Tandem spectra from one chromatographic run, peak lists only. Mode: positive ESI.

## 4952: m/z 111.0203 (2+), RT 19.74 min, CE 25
69.0448 (0.12)
77.9988 (0.32)
87.0041 (1.00)
88.0042 (0.57)
88.5031 (0.10)
88.5060 (0.05)
89.5067 (0.10)
90.9476 (0.08)
96.0093 (0.09)
97.0095 (0.15)
98.5120 (0.22)
99.5122 (0.17)
113.9636 (0.76)
115.9640 (0.29)
116.9717 (0.09)
131.9742 (0.29)
133.9746 (0.11)
202.0777 (0.07)

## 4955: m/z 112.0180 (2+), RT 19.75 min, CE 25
67.3869 (0.08)
88.0042 (1.00)
88.5032 (0.42)
89.0020 (0.65)
97.0096 (0.29)
98.0072 (0.31)
99.5123 (0.42)
100.0111 (0.13)
100.5099 (0.24)
115.9639 (0.56)
116.9618 (0.08)
116.9720 (0.13)
117.9595 (0.35)
133.9743 (0.15)
135.9700 (0.10)
150.9342 (0.11)
173.5453 (0.15)
202.0777 (0.21)

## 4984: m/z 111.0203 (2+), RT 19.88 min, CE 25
69.0448 (0.24)
87.0041 (1.00)
88.5032 (0.13)
90.9477 (0.13)
96.0093 (0.55)
97.0095 (0.57)
98.5119 (0.99)
99.5121 (0.26)
100.0111 (0.11)
106.0148 (0.13)
108.5175 (0.38)
111.0202 (0.25)
113.9636 (0.85)
115.9640 (0.30)
131.9741 (0.71)
133.9745 (0.20)
154.9902 (0.24)
202.0777 (0.11)

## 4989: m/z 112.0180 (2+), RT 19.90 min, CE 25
88.0043 (1.00)
88.5032 (0.43)
89.0020 (0.69)
97.0094 (0.30)
98.0074 (0.23)
99.5122 (0.64)
100.0110 (0.16)
100.5099 (0.29)
115.9640 (0.63)
116.9620 (0.17)
116.9720 (0.14)
117.9594 (0.30)
118.9673 (0.13)
133.9749 (0.19)
135.9698 (0.12)
138.9803 (0.15)
150.9331 (0.13)
202.0777 (0.27)

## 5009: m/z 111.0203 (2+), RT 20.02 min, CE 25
69.0447 (0.32)
87.0041 (0.90)
88.0044 (0.09)
90.9477 (0.10)
96.0093 (0.44)
97.0095 (0.81)
98.5120 (1.00)
99.5122 (0.26)
106.0150 (0.15)
108.5175 (0.48)
111.0204 (0.19)
113.9635 (0.72)
115.9639 (0.32)
116.9720 (0.11)
131.9742 (0.66)
133.9747 (0.22)
154.9902 (0.16)
202.0777 (0.12)

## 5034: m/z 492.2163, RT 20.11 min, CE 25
75.0670 (0.30)
102.9800 (0.30)
140.1534 (0.30)
147.1803 (0.31)
202.0777 (1.00)
221.8484 (0.34)
360.8474 (0.33)
391.0304 (0.37)
410.1919 (0.53)
410.7402 (0.31)
428.2003 (0.83)
446.2114 (0.38)
447.4603 (0.32)
456.1953 (0.38)
475.1695 (0.41)

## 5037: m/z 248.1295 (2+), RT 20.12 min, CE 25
81.0577 (0.10)
86.0800 (0.10)
94.0658 (0.10)
108.2337 (0.12)
116.2419 (0.12)
124.0869 (1.00)
128.6091 (0.10)
153.1024 (0.11)
169.8452 (0.11)
171.3770 (0.11)
173.5471 (0.20)
185.3828 (0.09)
202.0777 (0.31)
206.1758 (0.12)
225.0429 (0.15)
331.9006 (0.11)
383.5936 (0.11)

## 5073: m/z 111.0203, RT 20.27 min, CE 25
69.0448 (0.31)
72.9372 (0.10)
87.0041 (1.00)
88.0045 (0.11)
90.9477 (0.19)
96.0094 (0.58)
97.0095 (0.70)
100.0110 (0.14)
106.0149 (0.13)
108.9580 (0.11)
111.0201 (0.21)

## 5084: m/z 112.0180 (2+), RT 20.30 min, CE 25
88.5033 (0.44)
97.0094 (1.00)
98.0072 (0.60)
99.5122 (0.34)
100.0111 (0.42)
100.5101 (0.21)
106.0149 (0.22)
107.0124 (0.13)
108.5175 (0.57)
109.5153 (0.34)
112.0180 (0.21)
115.9639 (0.47)
116.9718 (0.18)
117.9595 (0.35)
133.9746 (0.21)
135.9702 (0.14)
173.5433 (0.37)
202.0777 (0.27)

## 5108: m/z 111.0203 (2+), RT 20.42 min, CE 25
69.0448 (0.16)
77.9988 (0.26)
87.0041 (1.00)
87.5058 (0.05)
88.0043 (0.59)
88.5031 (0.15)
89.5067 (0.19)
90.9477 (0.11)
96.0093 (0.06)
97.0095 (0.23)
98.5120 (0.35)
99.5122 (0.24)
113.9636 (0.82)
115.9640 (0.30)
116.9718 (0.12)
131.9742 (0.35)
133.9745 (0.12)
202.0777 (0.09)

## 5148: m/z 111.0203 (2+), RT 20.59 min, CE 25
69.0448 (0.34)
87.0041 (0.94)
96.0093 (0.53)
97.0095 (0.73)
98.5120 (1.00)
99.5121 (0.34)
100.0111 (0.16)
106.0148 (0.31)
108.5175 (0.49)
111.0202 (0.28)
113.9636 (0.66)
115.9640 (0.42)
116.9717 (0.18)
131.9742 (0.75)
133.9746 (0.27)
154.9900 (0.19)
173.5485 (0.16)
202.0777 (0.15)

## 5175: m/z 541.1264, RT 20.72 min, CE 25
110.8990 (0.03)
115.9595 (0.03)
174.9964 (0.03)
202.0777 (0.08)
217.7602 (0.03)
324.6628 (0.03)
338.3583 (0.03)
345.8190 (0.03)
523.4117 (0.03)
529.0729 (0.03)
541.1266 (1.00)

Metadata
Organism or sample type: Homo sapiens
Acquired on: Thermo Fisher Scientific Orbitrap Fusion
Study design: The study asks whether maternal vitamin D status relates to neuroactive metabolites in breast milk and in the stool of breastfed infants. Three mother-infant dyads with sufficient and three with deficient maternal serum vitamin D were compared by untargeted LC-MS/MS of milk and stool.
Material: infant stool
Clinical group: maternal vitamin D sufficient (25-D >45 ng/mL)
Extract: methanol
This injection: chromatography: Reversed phase; Phenomenex Luna C18 (100 mm x 1 mm, 3-micron, 100 angstrom Pore); vitamin d status: High
Study: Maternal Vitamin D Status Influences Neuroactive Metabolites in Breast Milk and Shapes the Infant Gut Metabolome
